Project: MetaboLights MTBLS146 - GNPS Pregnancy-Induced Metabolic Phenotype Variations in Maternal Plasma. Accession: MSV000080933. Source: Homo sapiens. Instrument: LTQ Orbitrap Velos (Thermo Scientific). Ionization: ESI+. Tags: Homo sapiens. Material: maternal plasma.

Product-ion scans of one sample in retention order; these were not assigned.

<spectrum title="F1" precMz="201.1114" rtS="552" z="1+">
<mz_values>111.0789 129.0699 147.0806 155.0903 157.0900 165.1892 169.0075 171.0140 173.1366 183.0909 186.1265</mz_values>
<intensity_values>24 92 7 6 3 2 6 3 5 100 2</intensity_values>
</spectrum>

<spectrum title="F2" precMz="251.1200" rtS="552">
<mz_values>191.0114 205.0136 207.0058 209.0370 219.0078 223.0064 233.1159 236.9801</mz_values>
<intensity_values>4 8 4 3 20 100 12 2</intensity_values>
</spectrum>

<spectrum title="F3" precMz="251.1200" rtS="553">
<mz_values>190.9929 205.0244 207.0294 208.9842 218.9683 223.0168 233.1047 237.1122</mz_values>
<intensity_values>6 8 6 4 22 100 10 3</intensity_values>
</spectrum>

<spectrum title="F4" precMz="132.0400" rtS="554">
<mz_values>87.0708 88.0206 89.0304 90.0905 99.9537 101.0723 104.0792 105.1362 114.1233</mz_values>
<intensity_values>7 13 100 3 7 4 3 6 4</intensity_values>
</spectrum>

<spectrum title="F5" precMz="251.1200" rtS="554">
<mz_values>190.9787 205.0455 207.1445 209.1366 218.9853 223.0091 233.1037 236.9345</mz_values>
<intensity_values>5 7 4 5 19 100 12 2</intensity_values>
</spectrum>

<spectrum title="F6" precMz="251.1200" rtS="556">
<mz_values>190.9910 204.9865 207.0406 209.0113 219.0083 223.0257 233.0952 237.0395</mz_values>
<intensity_values>4 12 5 4 19 100 12 3</intensity_values>
</spectrum>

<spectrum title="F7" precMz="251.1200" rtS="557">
<mz_values>146.9854 190.9385 204.9738 206.9810 209.0523 218.9630 223.0023 233.0611 236.9024</mz_values>
<intensity_values>3 4 15 5 4 19 100 12 3</intensity_values>
</spectrum>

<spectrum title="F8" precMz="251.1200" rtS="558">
<mz_values>147.0413 190.9757 204.9945 207.0436 209.0795 218.9536 222.9764 233.0171 236.9851</mz_values>
<intensity_values>4 5 16 4 4 18 100 11 2</intensity_values>
</spectrum>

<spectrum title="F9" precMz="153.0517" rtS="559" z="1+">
<mz_values>97.0512 107.0775 111.1462 121.0522 123.0928 125.1026 135.0626 136.1174 139.0717</mz_values>
<intensity_values>4 9 14 100 4 35 68 5 11</intensity_values>
</spectrum>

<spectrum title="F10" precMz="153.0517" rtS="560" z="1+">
<mz_values>93.1223 107.0655 109.0983 111.1532 121.0804 123.0862 125.0540 135.0446 136.0108 139.0854</mz_values>
<intensity_values>9 11 7 11 100 5 33 64 3 8</intensity_values>
</spectrum>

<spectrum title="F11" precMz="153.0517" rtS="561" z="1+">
<mz_values>83.0862 107.0837 109.1196 111.1008 121.0514 123.0847 125.0908 135.0356 136.0709 139.0570</mz_values>
<intensity_values>5 12 9 13 100 6 35 69 4 8</intensity_values>
</spectrum>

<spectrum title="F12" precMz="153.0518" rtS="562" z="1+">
<mz_values>93.0565 95.1334 107.0724 109.1422 111.1111 121.0684 123.0078 125.0385 135.0369 136.0365 139.0753</mz_values>
<intensity_values>8 4 12 8 16 100 4 33 71 6 8</intensity_values>
</spectrum>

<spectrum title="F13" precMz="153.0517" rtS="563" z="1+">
<mz_values>83.0897 93.1305 95.0840 107.0868 109.1351 111.1149 121.0498 122.1079 123.0525 125.0779 135.0574 136.1314 139.1073</mz_values>
<intensity_values>6 8 3 12 10 17 100 2 5 32 62 6 7</intensity_values>
</spectrum>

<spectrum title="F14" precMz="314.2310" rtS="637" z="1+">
<mz_values>135.1676 144.1696 153.1799 171.1506 255.2638</mz_values>
<intensity_values>11 2 19 2 100</intensity_values>
</spectrum>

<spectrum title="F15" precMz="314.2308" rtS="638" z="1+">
<mz_values>135.1688 144.1674 153.1309 171.1429 255.2400</mz_values>
<intensity_values>10 2 18 2 100</intensity_values>
</spectrum>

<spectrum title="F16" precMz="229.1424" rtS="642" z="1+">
<mz_values>111.1479 129.1028 141.1537 147.0994 151.0955 173.1494 183.2099 185.2313 186.0780 187.2013 193.1986 197.1563 199.1100 201.1859 202.1796 211.1779 212.1696</mz_values>
<intensity_values>6 36 4 47 4 3 5 3 3 4 11 7 4 4 2 100 3</intensity_values>
</spectrum>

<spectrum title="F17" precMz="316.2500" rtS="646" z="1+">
<mz_values>155.1794 255.2786 256.2790 257.2520 257.8546 298.2500</mz_values>
<intensity_values>20 4 11 100 3 3</intensity_values>
</spectrum>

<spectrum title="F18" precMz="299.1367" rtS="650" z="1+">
<mz_values>198.0924 211.1494 212.1202 225.1593 226.1697 227.1676 238.1679 239.1712 240.1718 241.1616 253.1835 254.1920 255.2008 256.1959 257.1999 269.2750 271.1850 272.2057 281.2372 282.1855 284.1898 285.1807</mz_values>
<intensity_values>5 5 8 7 14 6 8 16 20 3 6 15 17 7 17 5 100 13 9 15 28 3</intensity_values>
</spectrum>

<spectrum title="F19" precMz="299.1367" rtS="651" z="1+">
<mz_values>198.1154 211.1102 212.1669 225.1360 226.1922 227.1531 238.1770 239.1828 240.1726 241.1747 253.2415 254.2032 255.2204 256.2112 257.2111 258.1719 269.3054 271.2209 272.2213 281.2065 282.1993 284.2067</mz_values>
<intensity_values>5 5 8 7 10 5 7 20 23 3 6 16 16 6 16 3 5 100 15 8 18 25</intensity_values>
</spectrum>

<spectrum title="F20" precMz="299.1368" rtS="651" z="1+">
<mz_values>198.0687 211.1286 212.1473 225.1601 226.1738 227.1748 238.1931 239.1862 240.1867 241.1624 253.1981 254.2134 255.2095 256.1995 257.2324 269.2172 271.2487 272.2185 281.2524 282.1860 284.1850 285.1595</mz_values>
<intensity_values>7 7 7 7 12 7 7 18 22 4 6 15 19 8 18 5 100 14 8 17 29 4</intensity_values>
</spectrum>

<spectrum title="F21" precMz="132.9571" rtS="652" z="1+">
<mz_values>88.0686 88.9990 90.0077 101.0723 105.1177 119.1166</mz_values>
<intensity_values>5 73 3 67 100 3</intensity_values>
</spectrum>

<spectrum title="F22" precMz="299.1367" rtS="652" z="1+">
<mz_values>197.1535 198.0714 211.1143 212.1446 225.1820 226.1288 227.1488 238.1544 239.1508 240.1571 253.1760 254.1972 255.1967 256.1989 257.1434 269.1905 271.2067 272.1784 281.1792 282.1612 284.1917 285.1888</mz_values>
<intensity_values>3 6 6 8 8 13 5 8 19 23 6 16 17 10 18 4 100 13 9 15 29 3</intensity_values>
</spectrum>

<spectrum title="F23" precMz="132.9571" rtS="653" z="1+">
<mz_values>88.0648 88.9698 89.9557 93.0775 101.0218 105.0666</mz_values>
<intensity_values>7 71 4 3 56 100</intensity_values>
</spectrum>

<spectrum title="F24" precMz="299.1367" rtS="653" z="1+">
<mz_values>198.1170 211.1487 212.1263 225.1658 226.1334 227.1399 238.1778 239.1511 240.1622 253.2053 254.1836 255.2362 256.1603 257.2064 269.2059 271.2207 272.1851 281.2010 282.1857 283.2055 284.1773 285.1942</mz_values>
<intensity_values>6 5 7 7 14 6 8 18 24 5 15 17 8 20 4 100 13 10 17 3 30 3</intensity_values>
</spectrum>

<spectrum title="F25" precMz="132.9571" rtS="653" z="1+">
<mz_values>87.1202 88.1048 88.9777 90.0427 91.1065 93.0950 101.0685 105.0788 115.1183 119.0528</mz_values>
<intensity_values>6 6 76 3 4 3 59 100 2 2</intensity_values>
</spectrum>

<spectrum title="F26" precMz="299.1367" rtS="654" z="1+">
<mz_values>198.1030 211.1524 212.1409 225.1434 226.1479 227.1676 238.1604 239.1802 240.1789 241.2480 253.2152 254.2079 255.2172 256.1796 257.2061 269.2511 271.2216 272.2091 281.2527 282.1968 284.2174 285.2217</mz_values>
<intensity_values>6 6 8 8 15 7 6 19 24 3 6 15 18 7 17 4 100 14 12 17 30 4</intensity_values>
</spectrum>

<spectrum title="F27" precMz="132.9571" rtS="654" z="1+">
<mz_values>87.1024 88.0990 89.0076 90.0251 101.0510 105.0986 106.1183</mz_values>
<intensity_values>6 6 64 2 50 100 3</intensity_values>
</spectrum>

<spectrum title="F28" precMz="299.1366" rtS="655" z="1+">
<mz_values>198.1172 211.1474 212.1436 225.1113 226.1338 227.1536 238.1980 239.1724 240.1729 253.1771 254.1699 255.2032 256.1830 257.1700 269.2116 271.2142 272.2042 281.2109 282.1569 283.1919 284.1670 285.1784</mz_values>
<intensity_values>6 5 7 7 12 6 7 18 21 6 14 15 7 19 5 100 12 10 17 3 30 4</intensity_values>
</spectrum>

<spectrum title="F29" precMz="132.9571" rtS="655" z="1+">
<mz_values>88.9937 90.0228 91.1190 93.0946 100.9986 105.1052 118.9999</mz_values>
<intensity_values>66 2 4 4 54 100 2</intensity_values>
</spectrum>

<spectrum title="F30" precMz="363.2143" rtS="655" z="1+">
<mz_values>121.1396 187.1403 201.1706 209.1791 223.2044 225.2076 241.2257 249.2504 251.2136 263.2767 267.2547 269.2836 279.2676 281.2796 285.2275 291.2796 297.2633 299.3179 309.2927 315.3109 327.3173 345.3127</mz_values>
<intensity_values>11 5 4 6 6 5 8 9 8 7 30 16 8 15 8 15 21 6 61 8 100 56</intensity_values>
</spectrum>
